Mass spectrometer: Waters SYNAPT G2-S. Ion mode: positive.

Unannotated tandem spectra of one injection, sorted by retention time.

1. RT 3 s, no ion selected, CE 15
	89.060   5
	184.073   100
	185.076   5
	279.093   5
	295.193   7
	351.129   7
	365.145   7
	686.445   6
	794.602   37
	795.605   19

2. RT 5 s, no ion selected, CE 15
	89.060   7
	95.086   8
	184.073   100
	201.046   8
	279.093   9
	295.194   10
	351.129   11
	365.145   12
	794.603   37
	795.605   19

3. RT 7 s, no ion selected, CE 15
	89.060   11
	95.086   10
	184.073   100
	201.046   16
	279.093   18
	295.193   14
	351.129   17
	365.144   20
	794.602   36
	795.606   16

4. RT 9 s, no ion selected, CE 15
	89.060   13
	95.086   15
	184.073   100
	201.046   33
	279.092   34
	295.193   17
	351.129   27
	365.145   28
	794.602   33
	795.607   20

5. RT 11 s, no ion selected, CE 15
	72.937   20
	95.085   17
	184.073   100
	201.046   50
	279.092   57
	295.193   20
	351.129   34
	365.144   28
	794.602   38
	795.604   21

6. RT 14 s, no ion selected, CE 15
	72.937   23
	95.086   22
	140.068   21
	184.073   100
	201.046   66
	219.056   20
	279.093   84
	351.128   40
	365.145   36
	794.600   41

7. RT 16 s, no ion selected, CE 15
	72.937   28
	95.086   24
	135.117   22
	172.861   25
	184.073   87
	201.046   77
	279.093   100
	351.128   41
	365.144   30
	794.603   29

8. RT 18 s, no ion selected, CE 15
	72.937   28
	172.862   37
	184.073   68
	190.872   20
	201.046   93
	219.056   31
	279.093   100
	280.095   30
	351.129   33
	365.144   20

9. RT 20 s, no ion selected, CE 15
	72.937   34
	128.951   24
	172.862   46
	184.072   52
	190.872   21
	201.045   86
	208.883   28
	219.057   21
	279.092   100
	351.129   23

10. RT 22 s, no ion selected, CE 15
	72.937   26
	113.964   22
	140.068   28
	172.861   39
	184.073   38
	190.873   24
	201.046   79
	208.883   26
	219.057   26
	279.093   100

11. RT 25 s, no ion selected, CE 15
	72.937   23
	140.068   24
	172.862   31
	184.073   26
	201.046   69
	208.882   22
	219.057   21
	226.893   18
	279.093   100
	280.096   23

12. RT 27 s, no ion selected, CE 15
	72.937   21
	140.068   25
	172.862   36
	180.888   17
	184.074   19
	190.871   20
	201.046   74
	208.882   19
	219.056   25
	279.093   100

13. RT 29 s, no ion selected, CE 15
	72.937   24
	140.068   26
	172.862   34
	180.887   24
	190.872   20
	201.045   83
	208.883   26
	219.057   26
	226.893   20
	279.092   100

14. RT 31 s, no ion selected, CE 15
	72.936   35
	113.964   28
	172.861   53
	184.073   26
	190.872   38
	201.046   90
	208.883   36
	279.092   100
	324.324   34
	1068.918   25

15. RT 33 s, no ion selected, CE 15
	90.977   100
	172.862   48
	279.093   59
	324.326   61
	457.249   55
	569.313   44
	611.322   51
	655.350   47
	677.363   47
	699.375   45

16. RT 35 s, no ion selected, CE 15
	90.976   100
	158.964   41
	226.951   73
	375.212   25
	379.184   24
	457.246   15
	525.286   19
	569.312   17
	613.339   18
	657.364   16

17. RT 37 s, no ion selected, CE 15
	90.977   71
	158.964   35
	226.951   51
	375.213   100
	379.184   58
	457.247   36
	481.260   30
	525.287   32
	569.312   34
	613.338   34

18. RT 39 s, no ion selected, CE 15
	184.073   28
	368.424   28
	375.213   100
	379.184   44
	389.139   24
	457.246   26
	481.260   24
	525.285   26
	569.312   26
	613.337   27

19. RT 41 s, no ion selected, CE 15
	184.073   32
	185.096   19
	299.200   18
	317.211   17
	324.326   12
	368.424   34
	375.213   100
	376.217   20
	379.185   19
	389.140   28

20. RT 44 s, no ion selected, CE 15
	185.096   28
	281.189   15
	299.200   31
	317.210   28
	375.213   100
	376.216   20
	389.140   63
	390.144   21
	407.150   22
	722.345   25

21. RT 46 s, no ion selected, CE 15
	185.096   24
	281.189   13
	299.200   25
	317.211   26
	375.213   100
	376.216   20
	389.140   45
	390.144   14
	407.150   15
	722.346   11

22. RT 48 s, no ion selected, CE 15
	185.096   37
	281.189   20
	299.199   37
	317.210   35
	334.122   16
	375.213   100
	376.216   22
	389.139   63
	390.143   20
	407.149   25

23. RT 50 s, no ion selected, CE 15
	185.096   55
	201.046   23
	279.093   28
	281.189   30
	299.200   60
	317.210   55
	375.213   100
	376.216   24
	389.140   55
	407.149   21

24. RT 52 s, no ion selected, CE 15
	185.095   56
	201.046   40
	279.092   57
	281.189   40
	299.199   68
	317.209   62
	375.213   100
	389.139   72
	391.177   28
	407.150   33

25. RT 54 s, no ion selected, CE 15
	72.937   27
	185.095   47
	201.046   60
	279.092   84
	281.189   29
	299.201   49
	317.211   48
	375.213   100
	389.140   77
	407.149   35

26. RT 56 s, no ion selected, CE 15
	72.937   36
	172.862   40
	185.096   37
	190.872   32
	201.046   81
	279.092   100
	299.199   41
	317.209   33
	375.213   63
	389.139   65

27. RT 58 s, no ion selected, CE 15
	72.937   29
	172.862   21
	185.095   25
	201.046   67
	208.883   20
	219.057   24
	279.093   100
	299.200   20
	375.215   24
	389.140   25

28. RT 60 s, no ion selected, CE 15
	72.937   35
	113.964   24
	172.862   27
	190.872   19
	201.045   52
	208.883   20
	219.056   21
	279.092   100
	299.200   18
	375.214   18

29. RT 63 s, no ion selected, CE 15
	72.937   33
	113.964   26
	128.951   24
	172.862   26
	180.888   18
	190.872   19
	201.046   81
	208.883   28
	219.057   19
	279.092   100

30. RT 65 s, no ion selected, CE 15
	72.937   26
	113.964   17
	172.862   29
	180.888   18
	190.873   16
	201.046   65
	208.882   22
	219.056   23
	279.093   100
	280.096   17

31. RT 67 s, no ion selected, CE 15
	72.937   20
	84.960   15
	140.068   17
	172.861   23
	180.889   17
	190.873   19
	201.046   88
	219.056   28
	226.894   20
	279.094   100

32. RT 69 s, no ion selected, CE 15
	72.937   31
	172.861   31
	173.052   17
	180.889   20
	190.872   25
	201.047   100
	208.883   21
	219.057   26
	279.092   100
	280.095   24

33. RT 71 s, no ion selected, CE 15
	72.937   20
	84.960   16
	172.862   34
	173.051   17
	180.888   17
	201.046   77
	208.883   23
	219.056   27
	279.093   100
	280.098   16

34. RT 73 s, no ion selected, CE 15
	72.937   22
	131.974   13
	172.863   23
	180.888   19
	190.873   16
	201.047   66
	208.883   16
	219.057   30
	279.093   100
	280.094   17

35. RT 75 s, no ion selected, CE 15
	72.937   21
	84.960   12
	113.964   14
	172.862   27
	180.888   17
	201.046   74
	202.050   11
	219.056   25
	279.093   100
	280.098   21

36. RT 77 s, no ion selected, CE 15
	72.938   18
	113.964   25
	131.975   19
	172.863   37
	180.889   21
	201.046   83
	208.883   22
	219.057   25
	279.092   100
	280.096   20

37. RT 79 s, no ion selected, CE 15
	72.937   19
	149.907   12
	172.862   26
	180.888   18
	201.047   83
	208.883   25
	219.056   27
	226.892   12
	279.093   100
	280.098   17

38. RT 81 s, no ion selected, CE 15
	72.937   26
	113.964   15
	140.070   15
	168.924   15
	172.862   23
	180.888   16
	201.046   94
	219.056   25
	279.093   100
	280.098   19

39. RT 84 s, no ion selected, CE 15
	72.937   17
	84.960   11
	113.964   13
	172.862   21
	201.046   71
	208.883   15
	219.057   25
	226.894   13
	279.092   100
	280.098   21

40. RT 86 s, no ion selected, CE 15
	72.937   16
	84.959   14
	172.861   21
	173.051   14
	201.047   77
	202.050   13
	208.885   20
	219.057   24
	279.093   100
	280.096   14

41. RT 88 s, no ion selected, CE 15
	72.937   14
	172.861   24
	180.888   13
	197.890   12
	201.046   87
	202.050   13
	208.882   18
	219.058   25
	279.093   100
	280.096   25

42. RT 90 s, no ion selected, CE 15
	72.937   12
	113.964   12
	172.861   17
	185.927   12
	190.873   17
	201.046   62
	208.884   12
	219.057   21
	279.092   100
	280.095   12

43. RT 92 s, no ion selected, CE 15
	72.937   19
	131.975   15
	172.862   28
	173.051   13
	190.873   18
	201.046   75
	208.883   16
	219.056   25
	279.093   100
	280.096   19

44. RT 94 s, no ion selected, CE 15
	72.937   19
	172.862   21
	173.051   15
	180.889   16
	201.046   78
	208.882   19
	219.057   30
	226.894   14
	279.093   100
	280.095   21

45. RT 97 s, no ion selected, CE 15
	72.937   19
	113.964   13
	131.974   18
	172.861   19
	180.888   17
	201.046   60
	208.882   18
	219.057   23
	279.093   100
	280.099   13

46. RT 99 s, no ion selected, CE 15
	72.937   12
	113.964   11
	131.975   12
	140.068   13
	168.924   11
	172.861   19
	173.052   18
	201.046   71
	219.057   17
	279.092   100

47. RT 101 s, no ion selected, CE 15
	72.937   24
	113.963   12
	168.925   12
	172.861   18
	174.985   12
	190.873   12
	201.045   75
	219.056   31
	279.092   100
	280.096   19

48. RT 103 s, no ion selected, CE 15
	72.937   23
	113.964   14
	131.974   17
	172.862   18
	174.984   14
	201.046   70
	208.884   12
	219.057   28
	279.092   100
	280.096   17

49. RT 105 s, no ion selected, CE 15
	72.937   12
	113.964   14
	172.862   26
	173.051   10
	190.872   14
	201.046   79
	208.882   20
	219.056   26
	279.093   100
	280.097   18

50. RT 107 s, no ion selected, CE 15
	72.937   14
	140.069   12
	172.861   17
	173.051   14
	180.888   15
	201.047   72
	219.056   20
	226.892   13
	279.093   100
	280.096   14

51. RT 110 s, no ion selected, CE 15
	72.938   16
	131.975   12
	172.862   12
	173.050   12
	201.046   58
	202.050   9
	208.883   14
	219.056   21
	279.092   100
	280.094   19

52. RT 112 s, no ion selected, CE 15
	72.937   15
	140.068   16
	172.862   14
	173.051   14
	190.872   14
	201.046   65
	202.049   12
	219.054   12
	279.093   100
	280.095   24

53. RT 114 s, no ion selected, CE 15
	72.937   16
	113.963   12
	140.068   14
	172.862   16
	190.872   13
	201.046   59
	208.882   13
	219.057   25
	279.092   100
	280.096   20

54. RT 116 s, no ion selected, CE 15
	72.937   18
	113.963   16
	172.861   24
	190.874   14
	201.046   87
	202.048   13
	208.882   14
	219.058   26
	279.092   100
	280.096   28

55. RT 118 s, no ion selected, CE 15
	72.938   14
	113.964   12
	172.862   19
	173.051   12
	201.045   77
	202.050   11
	208.883   20
	219.056   31
	279.093   100
	280.096   18

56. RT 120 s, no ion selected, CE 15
	72.937   18
	140.070   17
	172.863   16
	190.873   13
	201.046   93
	208.882   11
	219.056   30
	226.895   11
	279.093   100
	280.097   29

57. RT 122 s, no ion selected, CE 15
	72.937   11
	84.960   9
	172.865   8
	180.889   7
	188.925   11
	201.046   49
	208.882   8
	219.057   16
	279.093   100
	280.092   9

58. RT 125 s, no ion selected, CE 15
	72.937   14
	172.862   24
	173.052   14
	180.887   13
	201.046   83
	202.050   13
	219.057   28
	226.893   13
	279.093   100
	280.096   21

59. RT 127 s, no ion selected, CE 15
	72.937   11
	131.974   12
	140.068   11
	172.863   18
	173.051   13
	180.888   11
	201.046   62
	219.057   17
	279.092   100
	280.096   19

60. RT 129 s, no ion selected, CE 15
	72.937   22
	84.960   15
	131.974   14
	140.068   20
	172.862   21
	180.888   14
	201.046   88
	219.057   32
	279.092   100
	280.097   23

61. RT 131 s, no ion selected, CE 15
	72.937   15
	172.862   19
	173.050   19
	174.983   15
	190.873   15
	201.046   96
	219.057   27
	226.894   20
	279.092   100
	280.095   22

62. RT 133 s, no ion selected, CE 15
	72.937   11
	113.965   9
	140.068   17
	168.926   9
	172.862   15
	201.046   72
	202.050   10
	219.057   21
	279.093   100
	280.093   13

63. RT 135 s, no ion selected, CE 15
	72.937   10
	140.067   10
	172.863   11
	173.049   10
	186.935   10
	201.046   67
	208.883   11
	219.057   24
	279.092   100
	280.099   12

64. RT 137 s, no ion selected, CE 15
	72.937   10
	131.974   11
	140.069   11
	173.051   15
	180.887   9
	201.046   72
	208.882   13
	219.057   23
	279.092   100
	280.096   21

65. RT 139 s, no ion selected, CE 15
	72.937   20
	140.067   13
	172.861   20
	180.887   11
	201.046   74
	202.048   13
	219.056   17
	226.892   11
	279.092   100
	280.096   17

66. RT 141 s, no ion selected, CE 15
	72.937   15
	172.861   17
	173.051   15
	180.889   13
	190.872   13
	201.046   98
	208.883   23
	219.057   23
	279.092   100
	280.095   28

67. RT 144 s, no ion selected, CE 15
	72.937   16
	84.960   10
	113.965   14
	172.862   16
	190.871   10
	201.046   70
	202.049   11
	219.056   20
	279.092   100
	280.095   17

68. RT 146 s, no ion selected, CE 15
	140.068   16
	172.862   18
	173.050   15
	180.888   13
	201.046   74
	202.049   12
	208.882   12
	219.056   23
	279.092   100
	280.096   18

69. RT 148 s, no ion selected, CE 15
	72.937   12
	140.068   12
	172.861   11
	186.936   10
	197.889   10
	201.046   91
	208.882   15
	219.058   28
	279.092   100
	280.096   19

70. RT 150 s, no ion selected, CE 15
	72.937   12
	172.861   16
	173.051   12
	180.889   12
	201.046   100
	202.047   12
	208.883   12
	219.057   26
	279.092   96
	280.096   26

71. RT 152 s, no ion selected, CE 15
	72.937   17
	140.068   18
	172.862   14
	173.052   12
	201.046   79
	202.048   13
	208.884   12
	219.056   26
	279.092   100
	280.097   16

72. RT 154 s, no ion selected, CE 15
	72.937   12
	140.069   17
	172.861   15
	173.052   11
	174.985   13
	201.046   76
	208.882   10
	219.057   30
	279.092   100
	280.096   18

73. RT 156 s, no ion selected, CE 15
	140.068   13
	172.862   17
	174.984   13
	180.888   13
	190.874   12
	201.046   90
	208.883   14
	219.058   22
	279.093   100
	280.097   17

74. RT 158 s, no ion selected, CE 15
	170.915   9
	172.862   14
	173.052   12
	180.887   7
	201.046   56
	202.050   10
	208.883   11
	219.057   30
	279.092   100
	280.095   11

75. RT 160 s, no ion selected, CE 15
	113.964   10
	170.915   14
	172.864   11
	180.888   9
	188.923   11
	201.046   82
	208.883   10
	219.057   38
	279.092   100
	280.097   17

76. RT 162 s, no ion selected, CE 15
	72.937   16
	170.914   14
	171.036   10
	172.862   13
	173.051   12
	188.924   11
	201.046   59
	219.058   25
	279.093   100
	280.095   15

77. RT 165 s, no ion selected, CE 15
	113.964   9
	140.068   12
	174.983   9
	197.889   10
	201.046   67
	202.048   11
	208.883   11
	219.056   21
	279.093   100
	280.095   14

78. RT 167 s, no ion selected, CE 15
	72.937   11
	140.068   13
	168.926   9
	172.864   9
	173.051   17
	201.047   64
	208.884   9
	219.057   27
	279.092   100
	280.096   11

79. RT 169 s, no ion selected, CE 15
	72.936   10
	84.960   12
	172.861   18
	173.051   17
	174.983   12
	201.045   88
	208.882   16
	219.056   24
	279.093   100
	280.096   25

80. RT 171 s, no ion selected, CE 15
	72.937   11
	113.965   11
	140.067   11
	173.052   14
	201.046   77
	202.050   14
	208.884   15
	219.057   19
	279.092   100
	280.098   17

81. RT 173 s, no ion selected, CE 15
	72.938   10
	140.068   20
	172.861   20
	188.924   16
	201.046   86
	202.048   12
	208.882   11
	219.057   33
	279.092   100
	280.096   23

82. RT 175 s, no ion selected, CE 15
	72.937   12
	84.960   12
	173.051   16
	190.872   12
	201.046   79
	202.051   14
	208.884   11
	219.056   30
	279.092   100
	280.094   21

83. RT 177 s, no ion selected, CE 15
	72.937   15
	140.068   15
	172.863   14
	173.051   15
	180.889   14
	201.046   81
	202.050   12
	219.056   21
	279.092   100
	280.096   27

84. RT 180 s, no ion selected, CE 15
	72.937   15
	113.963   10
	172.863   16
	173.051   12
	188.927   9
	201.046   83
	202.049   9
	219.056   20
	279.092   100
	280.095   20

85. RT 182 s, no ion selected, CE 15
	72.937   14
	84.960   17
	172.862   14
	173.052   14
	201.046   81
	202.048   11
	208.882   17
	219.057   37
	279.093   100
	280.097   16

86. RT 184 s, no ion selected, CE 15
	72.937   19
	140.068   12
	172.863   19
	173.051   15
	188.923   12
	201.046   98
	202.048   14
	219.056   17
	279.092   100
	280.096   27

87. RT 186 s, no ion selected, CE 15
	131.974   10
	172.863   12
	173.052   14
	188.925   12
	201.046   73
	208.882   10
	219.057   20
	226.892   10
	279.092   100
	280.096   18

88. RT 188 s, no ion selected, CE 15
	72.937   17
	113.964   15
	140.068   13
	201.045   66
	202.048   12
	219.054   17
	219.060   11
	226.894   10
	279.092   100
	280.095   20

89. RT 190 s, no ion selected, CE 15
	72.937   17
	131.974   11
	140.068   14
	171.036   10
	173.051   17
	201.045   87
	202.050   15
	219.056   26
	279.093   100
	280.095   26

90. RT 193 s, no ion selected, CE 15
	72.937   12
	113.963   10
	140.068   11
	170.913   10
	172.862   12
	173.052   13
	201.046   74
	219.056   18
	279.092   100
	280.096   27

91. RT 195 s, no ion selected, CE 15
	140.068   13
	172.862   19
	173.050   14
	186.934   14
	190.873   13
	201.046   83
	208.884   15
	219.056   28
	279.093   100
	280.096   25

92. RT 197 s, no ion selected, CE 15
	72.937   10
	113.964   11
	140.068   12
	172.862   14
	173.051   12
	201.046   92
	208.883   12
	219.056   33
	279.093   100
	280.097   15

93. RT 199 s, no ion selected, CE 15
	72.937   11
	140.067   11
	172.865   10
	180.887   12
	188.925   14
	201.046   69
	202.049   12
	219.056   19
	279.092   100
	280.095   23

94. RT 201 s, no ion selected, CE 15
	72.937   14
	140.068   9
	170.915   9
	172.860   10
	173.051   11
	201.046   57
	208.884   10
	219.058   14
	279.093   100
	280.096   16

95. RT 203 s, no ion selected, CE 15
	72.937   12
	140.068   17
	172.862   13
	173.051   9
	174.986   9
	201.046   67
	202.049   12
	219.056   23
	279.092   100
	280.094   15

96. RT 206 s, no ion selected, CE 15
	72.937   16
	113.963   12
	140.068   15
	173.052   13
	201.046   93
	202.048   12
	208.883   12
	219.056   24
	279.092   100
	280.096   20

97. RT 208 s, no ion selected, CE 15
	72.937   13
	140.068   15
	170.913   13
	172.863   12
	173.050   13
	201.046   72
	202.049   12
	219.057   23
	279.092   100
	280.096   23

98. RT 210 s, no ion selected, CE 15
	72.937   16
	84.959   12
	113.965   14
	140.068   15
	172.862   10
	179.880   11
	201.046   93
	219.057   28
	279.093   100
	280.097   24

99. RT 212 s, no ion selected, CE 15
	72.936   10
	113.964   12
	140.068   21
	173.051   10
	180.889   9
	186.935   11
	201.046   75
	219.056   26
	279.093   100
	280.097   16

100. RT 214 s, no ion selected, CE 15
	113.963   9
	140.069   14
	172.862   15
	173.051   16
	174.986   12
	201.046   73
	208.882   11
	219.056   26
	279.093   100
	280.096   26

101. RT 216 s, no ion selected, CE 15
	72.937   13
	140.068   17
	172.861   10
	180.888   9
	196.932   11
	201.046   58
	208.882   8
	219.056   21
	279.092   100
	280.096   13

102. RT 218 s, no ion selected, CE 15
	72.937   17
	131.975   10
	140.067   18
	172.862   15
	173.052   18
	201.046   69
	208.884   13
	219.055   23
	279.092   100
	280.096   13

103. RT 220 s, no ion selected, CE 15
	72.937   12
	140.068   25
	172.862   14
	173.053   11
	201.046   91
	202.050   13
	208.882   10
	219.058   34
	279.093   100
	280.095   25

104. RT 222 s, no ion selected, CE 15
	118.087   13
	140.068   17
	172.862   12
	173.052   14
	174.985   14
	201.047   91
	208.884   17
	219.056   26
	279.093   100
	280.097   27

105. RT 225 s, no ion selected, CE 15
	72.937   13
	131.975   15
	172.862   11
	173.051   10
	188.925   14
	201.046   84
	202.050   10
	219.056   17
	279.093   100
	280.097   21

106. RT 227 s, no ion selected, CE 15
	72.938   11
	113.963   9
	140.068   17
	172.863   13
	173.051   10
	188.923   10
	201.046   62
	219.057   21
	279.093   100
	280.097   12

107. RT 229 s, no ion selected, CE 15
	72.938   13
	170.913   10
	172.862   14
	173.050   16
	174.985   13
	188.925   9
	201.046   73
	219.057   21
	279.093   100
	280.097   14

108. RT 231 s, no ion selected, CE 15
	72.937   12
	131.974   11
	140.068   16
	172.862   10
	174.983   16
	201.046   100
	202.051   10
	219.056   28
	279.093   95
	280.096   12

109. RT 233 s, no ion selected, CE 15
	72.937   10
	140.068   19
	170.913   12
	172.862   10
	173.051   10
	188.924   11
	201.046   79
	219.056   21
	279.093   100
	280.097   17

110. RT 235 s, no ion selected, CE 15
	72.937   12
	140.068   22
	173.051   11
	201.047   85
	202.050   13
	208.884   11
	219.056   29
	226.893   13
	279.093   100
	280.097   25

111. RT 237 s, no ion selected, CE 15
	113.964   15
	140.069   20
	170.915   12
	172.861   13
	173.051   12
	201.046   79
	208.884   13
	219.057   23
	279.092   100
	280.097   26

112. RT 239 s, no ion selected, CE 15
	72.937   11
	113.964   10
	131.974   10
	140.068   15
	173.052   14
	201.047   66
	202.050   14
	219.057   23
	279.093   100
	280.097   18

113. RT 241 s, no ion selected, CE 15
	72.937   15
	113.964   9
	140.069   14
	173.050   13
	174.985   13
	201.046   62
	202.049   9
	219.057   25
	279.093   100
	280.097   12

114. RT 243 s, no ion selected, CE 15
	72.937   12
	113.964   12
	140.068   21
	174.984   12
	190.872   11
	201.046   72
	202.049   13
	219.057   35
	279.092   100
	280.099   12

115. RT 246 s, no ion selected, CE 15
	72.937   12
	113.964   11
	140.069   20
	156.974   9
	186.936   9
	201.046   83
	219.057   32
	261.129   9
	279.093   100
	280.097   15

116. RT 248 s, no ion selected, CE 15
	72.937   12
	140.068   21
	172.863   9
	173.051   10
	174.984   9
	180.888   8
	188.925   8
	201.046   68
	279.093   100
	280.095   20

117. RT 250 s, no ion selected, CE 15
	140.069   21
	172.862   11
	173.052   20
	174.983   15
	201.046   88
	202.049   9
	219.056   26
	261.131   20
	279.093   100
	280.098   14

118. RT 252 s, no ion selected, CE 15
	84.959   11
	113.964   12
	140.069   26
	173.051   11
	174.984   8
	201.046   65
	219.057   21
	261.130   14
	279.092   100
	280.095   15
